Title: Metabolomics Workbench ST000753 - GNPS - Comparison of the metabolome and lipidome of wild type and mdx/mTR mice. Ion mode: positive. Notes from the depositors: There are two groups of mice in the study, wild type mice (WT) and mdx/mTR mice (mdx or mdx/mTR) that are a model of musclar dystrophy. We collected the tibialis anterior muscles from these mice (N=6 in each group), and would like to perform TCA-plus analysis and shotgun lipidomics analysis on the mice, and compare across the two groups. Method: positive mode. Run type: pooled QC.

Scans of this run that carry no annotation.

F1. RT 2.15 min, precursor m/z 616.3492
616.3424 <1.00>, 86.0723 <0.18>, 337.2410 <0.08>, 557.1752 <0.08>, 557.1567 <0.07>, 556.3289 <0.05>, 335.2145 <0.04>, 86.0981 <0.04>, 338.2454 <0.04>, 599.4783 <0.04>, 575.3865 <0.04>, 531.3594 <0.03>, 449.2494 <0.03>, 614.1100 <0.03>, 338.2355 <0.03>, 337.2232 <0.03>, 598.4240 <0.03>

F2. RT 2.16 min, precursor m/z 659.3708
659.3675 <1.00>, 129.1020 <0.65>, 553.2510 <0.15>, 87.0540 <0.13>, 599.2917 <0.10>, 171.1471 <0.04>, 623.3433 <0.03>, 279.1530 <0.02>, 615.4976 <0.02>, 381.2183 <0.01>, 128.1157 <0.01>, 621.2273 <0.01>

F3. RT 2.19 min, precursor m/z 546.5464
487.2784 <1.00>, 341.3047 <0.35>, 146.9809 <0.21>, 86.0971 <0.02>, 285.2765 <0.02>

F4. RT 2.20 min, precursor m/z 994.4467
489.2191 <1.00>, 546.3553 <0.60>, 506.2488 <0.27>, 994.4396 <0.24>, 377.0924 <0.17>, 433.1460 <0.15>, 433.1667 <0.14>, 977.4305 <0.09>, 524.3591 <0.07>, 865.3226 <0.06>, 934.2685 <0.04>, 921.3881 <0.04>, 865.2748 <0.04>, 921.3445 <0.02>, 488.2553 <0.02>, 487.2703 <0.02>, 147.0196 <0.02>, 977.4619 <0.01>, 934.3893 <0.01>

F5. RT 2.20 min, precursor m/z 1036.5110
531.2693 <1.00>, 548.2973 <0.50>, 1036.5116 <0.39>, 506.3564 <0.06>, 119.0856 <0.03>, 397.2103 <0.03>, 547.2692 <0.03>, 411.1802 <0.02>, 546.3299 <0.02>, 263.1271 <0.02>, 547.3635 <0.01>, 487.2889 <0.01>, 562.3136 <0.01>, 549.3108 <0.01>, 550.2920 <0.01>, 532.3171 <0.01>, 546.3596 <0.01>, 489.1985 <0.01>, 489.2270 <0.01>, 133.0611 <0.01>

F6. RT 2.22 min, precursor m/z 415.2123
295.1943 <1.00>, 355.2158 <0.26>, 415.2082 <0.12>, 119.0866 <0.06>, 355.2502 <0.06>, 313.2079 <0.05>, 296.1994 <0.03>, 281.1381 <0.02>, 294.2686 <0.01>, 379.3464 <0.01>, 373.2411 <0.01>

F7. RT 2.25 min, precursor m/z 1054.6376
524.3708 <1.00>, 1054.6337 <0.30>, 184.0692 <0.05>, 546.3526 <0.04>, 562.3240 <0.03>, 546.3339 <0.03>, 530.3690 <0.03>, 994.6837 <0.02>, 531.3688 <0.02>, 562.3502 <0.01>, 994.5670 <0.01>, 804.4892 <0.01>, 590.3278 <0.01>, 546.3778 <0.01>

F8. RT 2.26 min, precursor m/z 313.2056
295.1978 <1.00>, 149.0229 <0.44>, 91.0541 <0.21>, 205.0874 <0.10>, 281.2478 <0.06>, 296.1896 <0.04>, 239.0718 <0.04>, 277.2121 <0.03>, 295.2302 <0.03>, 81.0705 <0.02>, 296.2625 <0.02>, 123.1121 <0.02>, 193.1231 <0.02>, 121.0319 <0.02>, 165.1279 <0.01>, 56.9707 <0.01>

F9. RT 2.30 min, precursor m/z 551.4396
551.4379 <1.00>, 295.1943 <0.53>, 534.2943 <0.49>, 184.0712 <0.09>, 533.4536 <0.09>, 119.0855 <0.09>, 59.0628 <0.08>, 238.1674 <0.08>, 237.1642 <0.07>, 313.2064 <0.06>, 120.0900 <0.05>, 133.0648 <0.05>, 297.1308 <0.04>, 309.1295 <0.04>, 385.1209 <0.03>, 533.1703 <0.03>, 414.1895 <0.03>, 521.2672 <0.03>, 185.0752 <0.02>, 134.0731 <0.02>, 533.4696 <0.02>, 519.1152 <0.02>, 497.4309 <0.02>, 491.2676 <0.02>, 400.2206 <0.02>, 135.0862 <0.02>, 150.0282 <0.01>, 534.3410 <0.01>, 491.2191 <0.01>, 491.2942 <0.01>, 477.2185 <0.01>, 459.1400 <0.01>, 400.2390 <0.01>, 175.0557 <0.01>, 298.1291 <0.01>, 185.0857 <0.01>

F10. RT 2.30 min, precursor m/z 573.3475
453.1855 <1.00>, 555.4401 <0.49>, 261.0422 <0.33>, 513.3395 <0.29>, 289.1461 <0.19>, 513.3094 <0.16>, 317.1748 <0.14>, 317.1915 <0.13>, 537.4373 <0.13>, 554.8719 <0.09>, 59.0617 <0.09>, 513.2118 <0.08>, 471.1959 <0.08>, 555.4606 <0.06>, 543.3212 <0.06>, 513.2390 <0.06>, 513.2974 <0.06>, 513.3636 <0.06>, 459.3517 <0.05>, 425.3012 <0.05>

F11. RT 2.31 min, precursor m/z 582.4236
524.3705 <1.00>, 582.4214 <0.19>, 184.0727 <0.15>, 506.3594 <0.05>, 104.1076 <0.01>

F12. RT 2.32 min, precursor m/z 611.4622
524.3715 <1.00>, 576.4705 <0.79>, 594.4825 <0.64>, 551.4374 <0.34>, 295.1958 <0.30>, 558.4565 <0.27>, 280.2359 <0.14>, 279.2326 <0.13>, 184.0745 <0.12>, 506.3547 <0.09>, 404.3526 <0.08>, 404.3692 <0.06>, 298.2438 <0.05>, 593.3860 <0.05>, 540.4470 <0.04>, 557.4459 <0.04>, 403.3535 <0.04>, 296.2164 <0.03>, 390.3447 <0.03>, 575.4768 <0.03>, 297.2471 <0.03>, 313.2089 <0.03>, 593.4602 <0.03>, 104.1089 <0.03>, 575.4500 <0.03>, 593.4800 <0.02>, 402.3369 <0.02>, 295.2327 <0.02>, 316.2553 <0.02>, 139.1154 <0.02>, 278.2288 <0.02>, 428.3528 <0.02>, 314.2464 <0.02>, 185.1221 <0.02>, 526.3934 <0.02>, 277.2133 <0.02>

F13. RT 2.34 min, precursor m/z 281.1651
151.0284 <1.00>, 150.0259 <0.79>, 149.0232 <0.50>, 281.1678 <0.36>, 207.0917 <0.26>, 206.0871 <0.12>, 263.2484 <0.06>, 121.0265 <0.03>, 122.0280 <0.03>, 205.0862 <0.02>, 245.2389 <0.02>, 205.0784 <0.02>, 127.0833 <0.01>, 98.9780 <0.01>, 84.0819 <0.01>

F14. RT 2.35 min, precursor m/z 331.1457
331.1437 <1.00>, 235.1456 <0.72>, 220.1227 <0.70>, 314.1437 <0.27>, 236.1192 <0.17>, 149.0224 <0.11>, 237.1662 <0.10>, 150.0239 <0.10>, 205.0961 <0.09>, 91.0538 <0.08>, 234.1384 <0.07>, 264.2374 <0.07>, 92.0603 <0.06>, 205.1060 <0.05>, 251.1444 <0.05>, 314.2821 <0.05>, 282.2520 <0.04>, 206.0962 <0.04>, 98.9861 <0.04>, 223.1429 <0.04>, 313.2950 <0.04>, 59.0623 <0.04>, 176.9834 <0.04>, 268.1764 <0.03>, 252.9880 <0.03>, 250.1428 <0.03>, 179.1399 <0.03>, 314.2706 <0.03>, 225.0733 <0.03>, 282.2629 <0.03>, 281.1093 <0.03>, 206.0826 <0.03>, 119.0869 <0.03>, 236.2500 <0.02>, 221.0919 <0.02>, 193.0912 <0.02>

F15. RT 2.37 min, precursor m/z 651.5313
651.5382 <1.00>, 184.0724 <0.45>, 59.0638 <0.13>, 185.0760 <0.12>, 524.3702 <0.11>, 633.3247 <0.07>, 547.3586 <0.04>, 506.2918 <0.04>, 633.3098 <0.03>, 125.0059 <0.03>, 634.2816 <0.02>, 539.4492 <0.02>, 184.0938 <0.02>

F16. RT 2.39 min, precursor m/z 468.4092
415.3603 <1.00>, 433.3676 <0.95>, 451.3801 <0.44>, 405.3717 <0.44>, 391.3566 <0.15>, 283.1752 <0.14>, 397.3511 <0.10>, 133.0869 <0.05>, 121.1045 <0.03>, 413.3482 <0.03>, 325.2363 <0.03>, 135.1184 <0.03>, 451.4322 <0.03>, 451.4474 <0.03>, 153.1255 <0.03>, 205.1521 <0.02>, 193.1698 <0.02>, 331.3110 <0.02>, 317.2816 <0.02>, 165.1651 <0.02>, 263.2018 <0.02>, 177.1118 <0.02>, 175.1418 <0.02>, 387.3643 <0.02>, 327.2937 <0.02>, 305.2782 <0.01>, 299.2491 <0.01>, 285.2198 <0.01>, 123.1251 <0.01>, 225.1877 <0.01>, 97.1014 <0.01>, 89.0606 <0.01>, 85.1004 <0.01>

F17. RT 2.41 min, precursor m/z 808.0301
546.3521 <1.00>, 808.0330 <0.29>, 487.2809 <0.17>, 104.1069 <0.02>

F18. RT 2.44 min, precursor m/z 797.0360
546.3510 <1.00>, 797.0365 <0.76>, 524.3704 <0.70>, 487.2805 <0.11>, 506.3545 <0.05>, 184.0767 <0.03>, 104.1088 <0.03>, 547.3444 <0.02>, 627.4912 <0.02>, 544.6123 <0.01>, 670.3124 <0.01>

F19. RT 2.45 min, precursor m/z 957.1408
957.1425 <1.00>, 546.3517 <0.29>, 816.0193 <0.17>, 487.2752 <0.03>, 104.1071 <0.03>, 786.4955 <0.01>, 901.4545 <0.01>, 937.5295 <0.01>, 583.2228 <0.01>, 562.3350 <0.01>, 560.3770 <0.01>, 954.0293 <0.01>, 954.0947 <0.01>, 819.4193 <0.01>

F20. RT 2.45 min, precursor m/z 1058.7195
1058.7188 <1.00>, 1047.7299 <0.18>, 524.3702 <0.05>, 546.3492 <0.03>, 797.0416 <0.01>, 1055.3307 <0.01>, 506.3590 <0.01>

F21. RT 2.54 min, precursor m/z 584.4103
219.1746 <1.00>, 220.1783 <0.76>, 526.3785 <0.07>, 567.4630 <0.05>, 567.3616 <0.03>, 163.1120 <0.02>, 511.2920 <0.02>, 549.4551 <0.02>, 203.1441 <0.02>, 371.2314 <0.01>, 164.1148 <0.01>, 204.1480 <0.01>, 525.3799 <0.01>

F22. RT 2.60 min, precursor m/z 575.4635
575.4667 <1.00>, 557.4572 <0.45>, 280.1619 <0.16>, 461.3645 <0.15>, 539.4443 <0.10>, 279.1619 <0.08>, 403.3619 <0.07>, 205.0851 <0.06>, 277.2182 <0.05>, 461.3456 <0.05>, 149.0261 <0.05>, 531.2719 <0.04>, 521.4409 <0.04>, 417.3736 <0.04>, 403.3464 <0.04>, 295.2245 <0.04>, 539.4640 <0.04>, 427.3185 <0.03>, 425.3452 <0.03>, 345.2532 <0.03>, 305.2441 <0.03>, 459.3815 <0.03>, 475.3646 <0.03>, 119.0892 <0.03>, 475.3931 <0.03>, 175.1504 <0.03>, 443.3549 <0.02>, 206.0886 <0.02>, 189.1643 <0.02>, 279.2353 <0.02>, 558.4709 <0.02>, 539.3845 <0.02>, 515.3458 <0.02>, 503.4299 <0.02>, 441.3646 <0.02>, 421.3120 <0.02>

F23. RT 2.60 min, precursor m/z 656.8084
639.3109 <1.00>, 637.3073 <0.94>, 583.2471 <0.34>, 581.2442 <0.32>, 656.8084 <0.31>, 654.3314 <0.11>, 582.2449 <0.09>, 527.1888 <0.07>, 525.1813 <0.07>, 638.3174 <0.04>, 648.3013 <0.04>, 640.3217 <0.03>, 526.1843 <0.03>, 393.0895 <0.03>, 338.0299 <0.02>, 337.0248 <0.02>, 394.0949 <0.02>

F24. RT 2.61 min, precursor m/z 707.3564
707.3583 <1.00>, 71.0629 <0.21>, 656.7785 <0.05>, 659.3150 <0.04>, 677.2772 <0.03>, 647.3199 <0.03>, 327.2300 <0.03>, 656.8095 <0.02>, 646.2950 <0.01>

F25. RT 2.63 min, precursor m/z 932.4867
637.3067 <1.00>, 654.3324 <0.49>, 581.2402 <0.11>, 932.4843 <0.10>, 279.1592 <0.02>, 525.1836 <0.01>

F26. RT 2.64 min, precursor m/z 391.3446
149.0232 <1.00>, 391.3471 <0.22>, 167.0350 <0.15>, 279.1605 <0.09>, 195.1201 <0.06>, 113.1350 <0.06>, 71.0880 <0.03>, 261.1450 <0.03>, 121.0313 <0.02>, 89.0604 <0.02>, 309.2151 <0.02>, 57.0709 <0.02>, 309.1902 <0.02>, 251.0499 <0.02>, 374.0818 <0.02>, 133.0884 <0.01>, 374.2579 <0.01>, 177.1074 <0.01>

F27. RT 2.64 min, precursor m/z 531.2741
531.2755 <1.00>, 119.0860 <0.49>, 397.2001 <0.12>, 263.1264 <0.10>, 133.0652 <0.09>, 411.1834 <0.07>, 307.1174 <0.06>, 235.1485 <0.03>, 243.1033 <0.02>, 237.1634 <0.02>, 135.0795 <0.01>, 529.5917 <0.01>, 279.1254 <0.01>, 261.1118 <0.01>, 111.0453 <0.01>, 277.1089 <0.01>, 117.0702 <0.01>, 253.1614 <0.01>, 91.0547 <0.01>, 199.1124 <0.01>, 129.0544 <0.01>, 115.0569 <0.01>

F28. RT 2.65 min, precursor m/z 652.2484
635.2835 <1.00>, 644.3184 <0.09>, 637.3236 <0.08>, 581.2383 <0.07>, 643.3150 <0.06>, 184.0713 <0.04>, 645.3185 <0.03>, 645.2897 <0.03>, 592.3514 <0.03>, 579.2137 <0.03>, 635.3448 <0.02>, 184.0842 <0.02>, 635.2405 <0.01>

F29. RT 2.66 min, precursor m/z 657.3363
640.3154 <1.00>, 657.3336 <0.34>, 584.2507 <0.27>, 638.3039 <0.20>, 637.3035 <0.18>, 583.2452 <0.10>, 581.2430 <0.06>, 639.3129 <0.06>, 582.2499 <0.05>, 528.1892 <0.05>, 654.3334 <0.03>, 527.1844 <0.03>, 655.3367 <0.02>, 525.1818 <0.02>, 526.1837 <0.01>, 648.7969 <0.01>, 395.0933 <0.01>

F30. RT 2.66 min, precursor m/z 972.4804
637.3051 <1.00>, 654.3318 <0.39>, 972.4815 <0.32>, 581.2430 <0.14>, 638.3105 <0.02>, 525.1808 <0.02>

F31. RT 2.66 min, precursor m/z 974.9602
637.3063 <1.00>, 974.9597 <0.99>, 659.2874 <0.74>, 654.3319 <0.25>, 581.2408 <0.12>, 638.3094 <0.08>, 639.3128 <0.06>, 966.4449 <0.05>, 640.3154 <0.03>, 655.3322 <0.03>, 656.3383 <0.02>, 660.2819 <0.01>, 525.1738 <0.01>, 583.2519 <0.01>, 582.2613 <0.01>

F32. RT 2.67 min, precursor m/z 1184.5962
531.2748 <1.00>, 1184.6005 <0.56>, 637.3015 <0.12>, 548.3015 <0.10>, 397.2019 <0.06>, 654.3323 <0.05>, 411.1837 <0.02>, 119.0853 <0.02>, 307.1165 <0.02>, 263.1256 <0.01>

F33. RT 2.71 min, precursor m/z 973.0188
637.3044 <1.00>, 638.3057 <0.53>, 654.3307 <0.30>, 655.3320 <0.16>, 581.2448 <0.13>, 582.2467 <0.04>, 525.1843 <0.01>, 969.9050 <0.01>

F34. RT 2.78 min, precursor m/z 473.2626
473.2665 <1.00>, 59.0628 <0.16>, 301.1406 <0.04>, 88.1128 <0.02>, 413.2700 <0.02>, 424.1202 <0.01>, 306.1907 <0.01>, 456.3979 <0.01>, 195.0651 <0.01>, 353.2450 <0.01>, 351.3199 <0.01>, 305.1888 <0.01>, 471.7597 <0.01>, 456.2645 <0.01>, 406.3370 <0.01>, 204.1411 <0.01>, 455.3492 <0.01>

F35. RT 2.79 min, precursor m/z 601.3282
601.3235 <1.00>, 71.0614 <0.39>, 541.3665 <0.29>, 321.2553 <0.16>, 583.4767 <0.15>, 583.4501 <0.13>, 323.2743 <0.11>, 583.4085 <0.10>, 481.3520 <0.07>, 199.0231 <0.07>, 584.3842 <0.06>, 59.0629 <0.06>, 584.4141 <0.05>, 541.3407 <0.05>, 416.2450 <0.05>, 583.4959 <0.04>, 565.4796 <0.04>, 89.0610 <0.04>, 441.3837 <0.04>, 592.9196 <0.03>, 548.4076 <0.03>

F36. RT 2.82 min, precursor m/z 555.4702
555.4725 <1.00>, 372.1035 <0.47>, 356.0712 <0.24>, 371.0991 <0.20>, 59.0628 <0.13>, 355.0721 <0.10>, 282.0494 <0.09>, 223.0624 <0.08>, 267.9993 <0.08>, 538.1473 <0.08>, 224.0662 <0.06>, 266.9946 <0.05>, 281.0551 <0.05>, 520.1422 <0.04>, 208.0364 <0.04>, 207.0320 <0.04>, 430.0925 <0.03>, 298.0848 <0.02>, 416.0440 <0.02>, 446.1247 <0.02>, 297.0861 <0.02>, 342.0236 <0.02>, 73.0470 <0.02>, 420.1912 <0.02>, 328.2019 <0.01>, 553.7043 <0.01>, 539.2596 <0.01>, 190.9980 <0.01>, 520.4461 <0.01>, 504.1193 <0.01>, 267.0131 <0.01>, 341.0422 <0.01>, 339.0329 <0.01>, 327.1932 <0.01>, 520.4155 <0.01>, 421.1942 <0.01>

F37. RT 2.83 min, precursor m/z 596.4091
596.4147 <1.00>, 561.4879 <0.63>, 403.3580 <0.59>, 543.4804 <0.16>, 543.3656 <0.15>, 579.4942 <0.14>, 137.0596 <0.11>, 578.4905 <0.10>, 538.3902 <0.06>, 560.4690 <0.05>, 427.3565 <0.05>, 406.3875 <0.03>, 579.3713 <0.03>, 279.2321 <0.03>, 435.3594 <0.03>, 525.4519 <0.02>, 445.3630 <0.02>, 405.3868 <0.02>, 468.3507 <0.02>, 594.5166 <0.02>, 542.4674 <0.02>, 579.4003 <0.02>, 59.0644 <0.02>, 293.2508 <0.02>, 194.0739 <0.02>, 445.2853 <0.02>, 561.1617 <0.02>, 578.5248 <0.01>, 431.3881 <0.01>, 525.4799 <0.01>, 137.1368 <0.01>, 536.3549 <0.01>, 543.4503 <0.01>, 518.3649 <0.01>, 263.2352 <0.01>, 318.1199 <0.01>

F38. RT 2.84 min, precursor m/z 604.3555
604.3618 <1.00>, 323.2761 <0.19>, 326.2750 <0.15>, 325.2739 <0.11>, 324.2812 <0.08>, 441.3227 <0.08>, 531.2706 <0.07>, 569.3953 <0.06>, 569.4240 <0.06>, 74.0976 <0.05>, 531.2985 <0.04>, 587.4465 <0.03>, 546.3728 <0.03>, 587.2842 <0.02>, 587.3835 <0.02>, 546.3459 <0.02>, 587.4741 <0.02>, 569.3448 <0.02>, 459.3384 <0.02>, 88.1154 <0.01>, 119.0885 <0.01>, 326.3023 <0.01>, 263.1376 <0.01>, 551.3951 <0.01>, 544.3452 <0.01>, 427.3270 <0.01>, 303.2298 <0.01>, 133.0591 <0.01>, 59.0623 <0.01>, 586.4448 <0.01>, 563.3224 <0.01>

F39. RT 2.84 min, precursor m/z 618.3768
618.3757 <1.00>, 88.1122 <0.27>, 531.2825 <0.08>, 338.2392 <0.04>, 340.2545 <0.04>, 337.2361 <0.04>, 339.2472 <0.02>, 601.4297 <0.02>, 501.2943 <0.02>, 616.4924 <0.01>

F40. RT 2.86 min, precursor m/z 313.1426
149.0245 <1.00>, 91.0546 <0.80>, 313.1465 <0.67>, 205.0895 <0.30>, 65.0425 <0.07>, 255.1242 <0.07>, 271.9478 <0.06>, 59.0675 <0.04>, 170.1243 <0.04>, 281.2393 <0.04>, 239.0720 <0.03>, 253.2507 <0.02>, 170.0746 <0.02>, 59.0567 <0.02>, 95.0856 <0.01>, 239.1963 <0.01>
